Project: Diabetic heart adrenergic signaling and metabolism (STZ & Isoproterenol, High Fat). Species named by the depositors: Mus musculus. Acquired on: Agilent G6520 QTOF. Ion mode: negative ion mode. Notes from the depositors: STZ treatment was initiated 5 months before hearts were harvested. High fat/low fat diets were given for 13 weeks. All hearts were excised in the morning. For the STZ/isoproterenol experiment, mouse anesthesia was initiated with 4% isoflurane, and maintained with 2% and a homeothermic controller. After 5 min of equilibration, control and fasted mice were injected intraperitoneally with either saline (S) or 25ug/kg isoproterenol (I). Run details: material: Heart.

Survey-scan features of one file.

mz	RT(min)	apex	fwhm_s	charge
611.313	26.56	6.0e2	10	-
821.420	26.56	5.8e2	7	-
668.336	26.56	5.6e2	12	-
737.369	26.58	1.1e3	24	-
685.365	26.58	1.1e3	17	-
769.376	26.58	1.0e3	12	-
655.356	26.58	1.0e3	18	-
639.340	26.58	9.8e2	6	-
736.367	26.58	9.8e2	23	-
686.359	26.58	9.7e2	11	-
739.378	26.58	9.6e2	13	-
289.911	26.58	9.4e2	61	-
837.417	26.58	9.4e2	10	-
717.383	26.58	9.4e2	7	-
745.373	26.58	9.1e2	16	-
590.321	26.58	9.1e2	8	-
625.356	26.58	8.8e2	6	-
741.370	26.58	8.1e2	14	-
543.296	26.58	8.0e2	5	-
845.410	26.58	7.7e2	16	-
630.347	26.58	7.6e2	8	-
810.421	26.58	7.5e2	14	-
795.397	26.58	7.0e2	16	-
814.399	26.58	6.8e2	6	-
752.375	26.58	6.4e2	14	-
828.398	26.58	6.4e2	7	-
566.309	26.58	6.4e2	19	-
901.443	26.58	6.4e2	12	-
776.377	26.58	6.2e2	11	-
839.410	26.58	6.0e2	10	-
641.339	26.58	5.9e2	15	-
691.369	26.60	1.2e3	12	-
609.348	26.60	1.1e3	6	-
791.400	26.60	1.0e3	7	1
290.905	26.60	1.0e3	13	-
707.369	26.60	9.7e2	16	-
309.105	26.60	9.4e2	6	-
593.333	26.60	8.9e2	17	-
785.396	26.60	8.6e2	14	-
636.354	26.60	8.6e2	9	-
813.406	26.60	8.0e2	22	-
802.396	26.60	7.9e2	11	-
871.423	26.60	7.6e2	7	1
801.398	26.60	7.5e2	10	-
339.034	26.60	7.3e2	33	-
857.425	26.60	7.2e2	13	-
770.395	26.60	6.5e2	9	-
191.023	26.60	6.3e2	19	-
832.403	26.60	6.2e2	11	-
774.385	26.60	5.8e2	9	-
824.413	26.60	5.7e2	6	-
765.376	26.61	1.1e3	16	-
713.364	26.61	1.0e3	21	-
644.360	26.61	9.8e2	12	-
656.342	26.61	9.2e2	13	-
885.426	26.61	8.9e2	17	-
460.288	26.61	8.7e2	7	-
817.425	26.61	8.7e2	11	-
574.318	26.61	8.5e2	10	-
565.327	26.61	8.4e2	31	-
875.437	26.61	8.2e2	15	-
768.386	26.61	8.1e2	12	-
775.400	26.61	7.9e2	10	-
545.300	26.61	7.5e2	23	-
364.238	26.61	7.5e2	50	-
829.423	26.61	6.9e2	15	-
876.424	26.61	6.9e2	8	-
859.416	26.61	6.8e2	14	-
304.173	26.61	6.4e2	23	-
764.381	26.61	6.3e2	9	-
853.420	26.61	6.2e2	9	-
790.386	26.61	6.1e2	7	-
939.440	26.61	6.0e2	17	-
833.392	26.61	5.7e2	6	-
662.356	26.63	9.9e2	6	-
582.358	26.63	8.8e2	11	-
721.353	26.63	8.1e2	7	-
751.368	26.63	8.1e2	18	-
775.384	26.63	8.1e2	18	-
771.386	26.63	7.7e2	21	-
714.371	26.63	7.6e2	10	-
726.377	26.63	7.3e2	16	-
855.433	26.63	7.2e2	10	-
759.387	26.63	6.9e2	21	-
777.370	26.63	6.9e2	12	-
692.352	26.63	6.7e2	9	-
318.151	26.63	6.6e2	21	-
718.364	26.63	6.4e2	8	-
391.242	26.63	6.3e2	22	-
865.416	26.63	5.8e2	13	-
513.294	26.65	1.2e3	25	-
711.351	26.65	1.1e3	24	-
847.428	26.65	1.1e3	21	-
470.256	26.65	9.1e2	23	-
819.398	26.65	8.9e2	8	-
763.368	26.65	8.5e2	12	-
845.399	26.65	8.3e2	8	-
347.210	26.65	8.0e2	23	-
883.435	26.65	7.9e2	12	-
773.397	26.65	7.9e2	17	-
761.392	26.65	7.3e2	7	-
821.390	26.65	7.3e2	6	-
625.350	26.65	7.2e2	7	-
749.371	26.65	6.6e2	9	-
803.371	26.65	6.5e2	8	-
848.416	26.65	6.4e2	22	-
891.441	26.65	6.1e2	9	-
645.360	26.66	1.2e3	18	-
757.400	26.66	1.1e3	24	-
476.325	26.66	1.1e3	22	-
311.908	26.66	1.0e3	54	-
490.298	26.66	1.0e3	17	-
345.090	26.66	1.0e3	16	-
647.348	26.66	8.0e2	13	-
909.448	26.66	7.9e2	9	-
543.306	26.66	7.4e2	11	-
499.274	26.66	7.2e2	21	-
949.442	26.66	6.9e2	6	-
274.057	26.66	6.0e2	19	-
611.325	26.66	5.9e2	5	-
599.336	26.66	5.7e2	8	-
476.332	26.68	1.2e3	7	-
789.364	26.68	8.9e2	13	-
603.345	26.68	7.3e2	17	-
903.431	26.68	6.5e2	18	-
781.404	26.68	6.3e2	6	-
365.890	26.68	6.3e2	14	-
486.266	26.68	6.0e2	18	-
785.377	26.68	5.6e2	6	-
517.284	26.70	1.1e3	19	-
505.280	26.70	1.1e3	21	-
875.417	26.70	6.4e2	11	-
620.327	26.70	5.6e2	8	-
684.352	26.70	5.6e2	8	-
176.903	26.71	1.2e3	8	-
663.349	26.71	1.2e3	22	-
735.372	26.71	1.2e3	23	-
448.274	26.71	1.1e3	29	-
445.284	26.71	9.8e2	11	-
829.410	26.71	7.4e2	13	-
347.214	26.71	7.4e2	30	-
721.367	26.71	7.4e2	8	-
532.310	26.71	6.2e2	9	-
558.322	26.71	6.0e2	12	-
321.196	26.71	5.9e2	12	-
451.301	26.73	8.0e2	12	-
639.329	26.73	8.0e2	23	-
391.251	26.73	7.5e2	11	-
479.267	26.73	6.4e2	17	-
532.320	26.73	6.2e2	9	-
732.362	26.73	6.1e2	7	-
216.919	26.73	6.0e2	8	-
676.374	26.73	5.6e2	10	-
501.274	26.75	1.2e3	12	-
247.047	26.75	1.2e3	29	-
491.278	26.75	9.3e2	6	-
450.302	26.75	9.2e2	13	-
177.042	26.75	9.0e2	5	-
1040.036	26.75	8.7e2	54	-
583.340	26.75	7.3e2	6	-
455.138	26.75	7.3e2	8	-
739.385	26.75	6.9e2	17	-
639.342	26.75	6.8e2	14	-
883.418	26.75	6.4e2	5	-
230.918	26.75	6.3e2	42	-
631.343	26.75	5.8e2	7	-
671.341	26.76	1.1e3	19	-
450.309	26.76	9.2e2	20	-
765.365	26.76	9.1e2	18	-
235.926	26.76	8.4e2	9	-
731.356	26.76	7.2e2	7	-
304.170	26.76	6.8e2	20	-
420.259	26.76	6.7e2	7	-
741.375	26.76	5.9e2	15	-
666.358	26.76	5.7e2	7	-
297.824	26.78	1.1e3	42	-
395.868	26.78	7.3e2	22	-
664.339	26.78	6.9e2	10	-
219.847	26.78	6.8e2	33	-
274.052	26.78	6.2e2	4	-
624.398	26.78	6.1e2	16	-
444.244	26.80	1.1e3	33	-
452.998	26.80	9.9e2	12	-
681.349	26.80	8.3e2	9	-
383.070	26.80	8.3e2	11	-
276.931	26.80	7.8e2	33	-
431.004	26.80	7.2e2	6	-
261.129	26.80	6.0e2	38	-
404.234	26.81	1.2e3	10	-
408.283	26.81	1.1e3	41	-
195.909	26.81	1.1e3	20	-
447.020	26.81	1.1e3	13	1
665.330	26.81	8.2e2	13	-
418.251	26.81	7.3e2	5	-
789.348	26.81	7.3e2	7	-
645.350	26.81	6.8e2	9	-
349.076	26.81	6.4e2	10	-
566.312	26.81	6.0e2	19	-
678.231	26.81	5.8e2	4	-
589.347	26.81	5.7e2	15	-
